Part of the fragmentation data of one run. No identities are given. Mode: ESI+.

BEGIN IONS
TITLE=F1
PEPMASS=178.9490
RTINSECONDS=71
92.874 8
97.995 8
98.992 9
101.003 100
107.998 8
110.011 8
116.006 12
147.005 13
150.016 8
162.972 10
END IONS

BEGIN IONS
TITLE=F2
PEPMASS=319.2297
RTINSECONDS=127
121.063 11
143.999 10
162.973 49
180.984 25
191.125 11
240.991 64
274.014 9
289.951 14
309.939 10
319.227 100
END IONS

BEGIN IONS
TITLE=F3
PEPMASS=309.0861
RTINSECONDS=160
136.971 10
184.894 6
192.105 6
225.108 6
235.045 48
235.109 6
236.051 10
262.058 6
307.124 8
309.083 100
END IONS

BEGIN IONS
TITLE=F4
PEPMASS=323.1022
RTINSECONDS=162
119.088 9
136.978 9
141.035 9
249.059 100
250.062 8
251.078 19
275.241 9
285.278 17
303.906 8
321.130 13
END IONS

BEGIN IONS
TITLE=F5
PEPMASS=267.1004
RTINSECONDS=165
95.086 33
167.072 36
182.099 38
187.051 36
193.061 64
194.100 83
221.052 41
248.145 100
265.104 69
265.136 42
END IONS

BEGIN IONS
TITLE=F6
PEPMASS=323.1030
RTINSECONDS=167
134.055 5
221.063 9
223.084 6
231.079 5
249.060 100
249.121 13
250.060 21
251.069 12
321.131 6
321.162 6
END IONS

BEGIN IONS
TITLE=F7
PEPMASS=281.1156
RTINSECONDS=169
149.099 26
189.064 29
193.127 26
205.057 26
207.073 100
209.092 33
253.128 28
279.101 57
279.160 31
279.191 33
END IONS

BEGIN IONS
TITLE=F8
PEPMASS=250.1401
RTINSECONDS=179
120.080 100
141.059 31
146.091 48
160.114 83
161.099 32
162.126 43
179.045 30
179.079 33
192.077 35
248.144 45
END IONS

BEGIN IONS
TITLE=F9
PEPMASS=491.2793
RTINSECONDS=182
198.080 9
247.168 9
249.087 11
332.163 13
375.182 16
404.261 9
459.251 31
460.251 14
489.243 11
491.272 100
END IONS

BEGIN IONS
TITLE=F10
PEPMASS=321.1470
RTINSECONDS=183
204.100 3
207.138 3
247.107 5
273.156 3
301.219 3
305.168 3
319.133 5
319.151 8
319.228 8
321.143 100
END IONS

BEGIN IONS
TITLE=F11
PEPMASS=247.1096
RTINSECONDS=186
130.067 11
173.050 33
173.069 26
183.087 10
189.095 10
204.118 11
229.124 16
245.112 28
245.158 12
247.110 100
END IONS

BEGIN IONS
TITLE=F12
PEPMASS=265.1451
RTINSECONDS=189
143.088 2
149.137 2
177.089 3
213.038 2
217.122 2
249.104 2
249.191 3
263.094 3
263.126 30
265.142 100
END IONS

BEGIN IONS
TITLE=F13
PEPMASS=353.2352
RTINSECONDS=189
111.080 16
157.098 24
259.172 13
317.213 15
319.227 15
333.193 15
335.219 16
351.167 25
351.211 37
353.230 100
END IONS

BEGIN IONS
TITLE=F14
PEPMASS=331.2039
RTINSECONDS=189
158.105 8
173.107 17
173.126 8
184.073 12
201.102 57
215.144 12
257.162 17
258.169 8
329.174 10
331.200 100
END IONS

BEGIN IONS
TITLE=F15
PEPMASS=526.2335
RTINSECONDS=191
169.103 16
176.121 11
260.195 14
319.160 11
345.169 18
349.132 12
374.268 15
414.262 11
475.090 11
526.227 100
END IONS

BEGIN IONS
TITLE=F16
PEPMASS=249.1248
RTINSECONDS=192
91.056 8
112.996 8
133.042 9
135.077 8
147.115 8
161.095 10
163.086 8
175.089 28
247.125 16
249.121 100
END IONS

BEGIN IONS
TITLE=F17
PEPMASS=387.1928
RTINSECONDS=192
119.086 13
203.103 29
204.109 37
205.113 11
207.105 18
213.090 10
234.123 9
353.177 10
385.177 19
387.190 100
END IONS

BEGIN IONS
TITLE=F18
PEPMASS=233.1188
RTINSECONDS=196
95.084 4
119.093 4
121.102 6
145.086 5
166.087 3
168.088 4
176.053 3
177.089 5
191.109 4
233.116 100
END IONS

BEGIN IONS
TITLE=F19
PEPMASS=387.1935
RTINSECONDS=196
109.066 7
162.981 7
193.080 10
207.097 9
219.064 7
280.141 8
296.945 7
332.130 7
385.171 16
387.190 100
END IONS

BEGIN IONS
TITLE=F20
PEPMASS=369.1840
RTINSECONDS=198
137.098 68
161.092 74
193.123 62
233.118 78
271.175 90
289.185 100
323.175 66
325.137 92
353.147 70
367.142 96
END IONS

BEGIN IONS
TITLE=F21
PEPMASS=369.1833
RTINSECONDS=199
128.062 8
151.080 10
209.114 7
261.181 9
273.173 10
331.197 8
349.195 11
366.220 8
367.215 8
369.178 100
END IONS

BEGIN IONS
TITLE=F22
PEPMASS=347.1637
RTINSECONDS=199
132.086 53
135.056 38
174.094 44
197.087 41
197.137 40
209.091 85
273.120 47
273.161 85
279.091 37
345.170 100
END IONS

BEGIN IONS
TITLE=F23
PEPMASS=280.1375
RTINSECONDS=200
180.080 33
203.102 100
204.109 37
207.135 35
210.089 34
237.113 48
250.122 35
252.139 34
253.148 39
258.077 44
END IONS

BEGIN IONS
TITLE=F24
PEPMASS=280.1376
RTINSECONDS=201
194.099 30
203.102 100
203.140 30
204.111 31
207.110 26
209.084 36
210.092 75
222.128 26
237.114 71
252.138 95
END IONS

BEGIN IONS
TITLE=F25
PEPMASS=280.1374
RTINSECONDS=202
101.002 3
203.104 14
204.105 3
208.110 3
210.092 8
223.097 4
237.113 4
238.113 4
252.139 6
280.133 100
END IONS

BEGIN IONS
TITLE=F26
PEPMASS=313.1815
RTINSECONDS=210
123.097 7
126.864 8
127.079 8
158.946 9
172.083 8
179.108 8
179.146 8
195.053 8
247.246 10
313.177 100
END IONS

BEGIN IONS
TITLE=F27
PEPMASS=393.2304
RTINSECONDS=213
173.091 20
205.075 22
231.100 20
247.130 44
305.137 100
306.148 33
313.179 31
333.269 20
375.213 37
391.204 49
END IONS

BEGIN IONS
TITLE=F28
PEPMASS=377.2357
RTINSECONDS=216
189.126 22
199.147 23
201.145 25
245.149 24
299.203 26
302.162 23
345.198 29
359.210 22
375.159 30
375.213 100
END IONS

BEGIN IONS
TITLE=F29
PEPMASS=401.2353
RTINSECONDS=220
170.963 6
241.173 7
247.144 7
265.163 7
295.128 6
337.167 7
381.269 7
383.212 7
399.211 49
401.230 100
END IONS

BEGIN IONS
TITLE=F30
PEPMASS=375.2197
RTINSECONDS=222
109.065 12
129.074 10
131.086 11
249.149 10
257.155 10
259.133 11
299.154 12
360.166 10
373.186 34
375.215 100
END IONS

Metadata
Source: Cyanobacteria
Instrument: maXis
Preparation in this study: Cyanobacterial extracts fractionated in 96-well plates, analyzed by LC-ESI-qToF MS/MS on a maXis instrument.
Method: LC-ESI-qToF MS/MS, maXis
Project: Cyanobacteria
